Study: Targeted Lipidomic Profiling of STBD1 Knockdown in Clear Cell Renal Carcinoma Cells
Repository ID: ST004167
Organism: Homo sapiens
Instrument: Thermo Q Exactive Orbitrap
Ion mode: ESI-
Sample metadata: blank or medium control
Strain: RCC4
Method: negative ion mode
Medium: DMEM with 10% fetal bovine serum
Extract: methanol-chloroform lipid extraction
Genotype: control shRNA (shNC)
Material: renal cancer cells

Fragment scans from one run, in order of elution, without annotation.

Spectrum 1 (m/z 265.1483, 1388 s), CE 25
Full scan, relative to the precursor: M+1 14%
(80.3065,18), (97.4791,24), (105.4849,18), (123.2180,15), (265.1485,100)

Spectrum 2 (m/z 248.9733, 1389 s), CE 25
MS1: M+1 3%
(112.9843,1), (248.9731,100)

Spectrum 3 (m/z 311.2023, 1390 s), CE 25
(146.9603,11), (174.9554,100), (217.2728,5), (311.1982,36)

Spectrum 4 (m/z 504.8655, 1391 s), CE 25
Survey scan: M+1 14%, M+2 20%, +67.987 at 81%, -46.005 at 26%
(97.4758,100), (97.4809,87), (104.6872,54), (107.5896,60), (164.9267,77), (171.5751,58), (174.9557,55), (194.3371,67), (391.0094,63)

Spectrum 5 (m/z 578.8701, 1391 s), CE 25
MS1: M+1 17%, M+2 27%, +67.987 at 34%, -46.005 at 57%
(102.9552,100), (167.0412,55), (238.9315,90), (391.4289,65), (546.3366,63)

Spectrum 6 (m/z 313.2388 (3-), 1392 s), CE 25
(75.0067,51), (97.4758,32), (97.4814,25), (106.2066,21), (114.9350,26), (144.6032,20), (244.8972,33), (248.9733,64), (313.2367,100), (691.8857,22), (815.5359,20)

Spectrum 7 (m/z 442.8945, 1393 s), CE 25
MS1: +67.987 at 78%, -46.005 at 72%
(88.1548,40), (97.4809,100), (102.9551,87), (170.7745,39), (176.4871,45), (183.4800,37), (238.9313,55), (271.5380,38), (317.3935,42)

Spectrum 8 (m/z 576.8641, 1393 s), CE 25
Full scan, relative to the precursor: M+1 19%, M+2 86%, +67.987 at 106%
(196.1294,26), (248.2933,22), (280.1355,22), (304.9139,100), (353.8878,24), (368.4178,23), (461.7473,23), (511.6108,22)

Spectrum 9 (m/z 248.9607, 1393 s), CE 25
(112.9843,100)

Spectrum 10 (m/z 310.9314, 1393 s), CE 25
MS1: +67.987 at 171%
(146.9598,6), (174.9553,100), (288.1649,4)

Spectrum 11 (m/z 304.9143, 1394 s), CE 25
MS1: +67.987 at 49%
(97.4773,15), (105.1749,11), (146.9601,29), (174.9553,100)

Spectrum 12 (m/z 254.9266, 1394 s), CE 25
(78.9572,11), (186.9393,100), (240.7337,7)

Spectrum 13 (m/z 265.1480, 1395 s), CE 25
(82.6712,14), (97.4804,21), (111.7989,13), (118.7778,18), (143.5972,13), (219.5909,15), (219.8471,18), (265.1481,100)

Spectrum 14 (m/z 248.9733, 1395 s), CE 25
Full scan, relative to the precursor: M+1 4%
(112.9843,1), (248.9731,100)

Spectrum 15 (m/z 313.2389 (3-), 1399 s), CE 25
(75.0065,94), (97.4757,37), (97.4808,36), (114.9351,54), (126.1939,24), (151.1675,22), (244.8971,45), (248.9739,49), (300.6628,29), (313.2375,100), (342.0569,25), (655.7899,25)

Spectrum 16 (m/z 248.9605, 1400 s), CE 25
(112.9843,100)

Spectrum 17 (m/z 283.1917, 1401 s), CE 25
(84.5674,26), (102.4935,29), (153.5271,27), (156.6858,27), (264.0315,30), (283.1920,100)

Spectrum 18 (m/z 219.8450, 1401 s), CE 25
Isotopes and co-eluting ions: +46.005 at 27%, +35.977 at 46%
(122.0342,9), (175.1762,8), (194.9211,8), (219.8447,100)

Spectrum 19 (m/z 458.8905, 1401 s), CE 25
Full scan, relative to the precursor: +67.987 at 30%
(80.0693,33), (93.1958,38), (97.4792,47), (112.5471,36), (188.0151,33), (254.9254,100)

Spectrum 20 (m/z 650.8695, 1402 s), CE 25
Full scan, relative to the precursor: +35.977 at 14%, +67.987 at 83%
(144.8955,20), (174.9556,93), (242.9428,100), (310.9301,29), (362.1278,21), (544.2655,26), (612.2343,22)

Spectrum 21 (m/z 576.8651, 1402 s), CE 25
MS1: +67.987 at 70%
(97.4787,56), (121.7308,29), (218.9253,34), (304.9135,100), (340.1149,29)

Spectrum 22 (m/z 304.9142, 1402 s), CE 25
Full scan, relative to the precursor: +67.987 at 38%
(97.4744,9), (97.4801,19), (106.3401,7), (115.3462,9), (146.9599,21), (153.6758,9), (164.4094,8), (174.9554,100)

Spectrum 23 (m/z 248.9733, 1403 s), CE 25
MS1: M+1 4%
(112.9842,1), (248.9731,100)

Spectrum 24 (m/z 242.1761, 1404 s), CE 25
(107.0749,10), (146.9600,27), (174.9555,100), (242.1749,64)

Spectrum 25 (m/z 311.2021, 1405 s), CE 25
(94.9016,5), (146.9604,10), (174.9553,100)

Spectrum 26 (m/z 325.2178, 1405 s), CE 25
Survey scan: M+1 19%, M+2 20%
(92.1416,17), (97.4759,29), (163.5281,20), (325.2169,100)

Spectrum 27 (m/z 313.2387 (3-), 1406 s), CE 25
(75.0066,72), (97.4785,56), (105.7966,26), (106.4534,27), (114.9355,37), (150.3642,31), (161.2572,25), (244.8971,71), (248.9738,64), (313.2391,100), (339.5979,28), (677.5630,31)

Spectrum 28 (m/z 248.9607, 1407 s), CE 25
(112.9844,100)

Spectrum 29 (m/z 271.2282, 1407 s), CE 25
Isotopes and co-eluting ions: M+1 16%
(78.1564,12), (91.2190,14), (97.4809,11), (101.6891,14), (131.4321,11), (267.2549,14), (271.2279,100)

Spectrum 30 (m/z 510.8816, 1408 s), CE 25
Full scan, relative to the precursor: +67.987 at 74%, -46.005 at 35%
(90.8658,87), (102.9552,100), (195.1458,99), (357.3978,85), (385.1227,93)

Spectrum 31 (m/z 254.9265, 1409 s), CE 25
(78.9571,16), (82.9085,8), (112.9843,9), (122.8364,8), (186.9395,100)

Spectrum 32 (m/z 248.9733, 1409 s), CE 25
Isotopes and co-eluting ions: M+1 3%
(112.9844,1), (248.9730,100)

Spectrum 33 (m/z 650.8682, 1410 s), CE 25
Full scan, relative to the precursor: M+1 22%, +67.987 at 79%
(98.1140,19), (174.9556,89), (229.2160,20), (242.9440,100), (310.9350,24), (429.0807,21), (596.1665,23)

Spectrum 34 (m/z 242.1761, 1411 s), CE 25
(89.1106,11), (146.9605,32), (174.9553,100), (242.1755,93)

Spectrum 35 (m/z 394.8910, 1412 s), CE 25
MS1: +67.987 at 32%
(97.4788,89), (104.1844,45), (119.3613,51), (126.4162,50), (146.9377,100), (190.9279,94), (212.7668,45)

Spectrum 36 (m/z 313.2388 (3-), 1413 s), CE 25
(75.0066,61), (83.5117,20), (97.4777,79), (101.2704,20), (114.9344,35), (180.1082,22), (244.8972,68), (248.9734,47), (251.4053,23), (278.9951,24), (313.2385,100), (466.8913,24), (550.7440,25)

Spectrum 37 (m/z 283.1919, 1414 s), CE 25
(84.0126,27), (103.9817,30), (128.0693,29), (283.1915,100)

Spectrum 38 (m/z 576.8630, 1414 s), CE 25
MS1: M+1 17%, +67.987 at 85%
(92.0354,21), (174.9563,51), (264.3097,23), (304.9147,100), (374.0976,23), (389.7648,22), (400.1455,29), (431.9038,24), (497.6783,23), (564.1407,29)

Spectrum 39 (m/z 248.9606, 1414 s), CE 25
(112.9843,100)

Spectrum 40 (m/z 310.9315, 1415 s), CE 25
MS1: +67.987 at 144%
(146.9600,11), (174.9552,100), (236.9749,5)
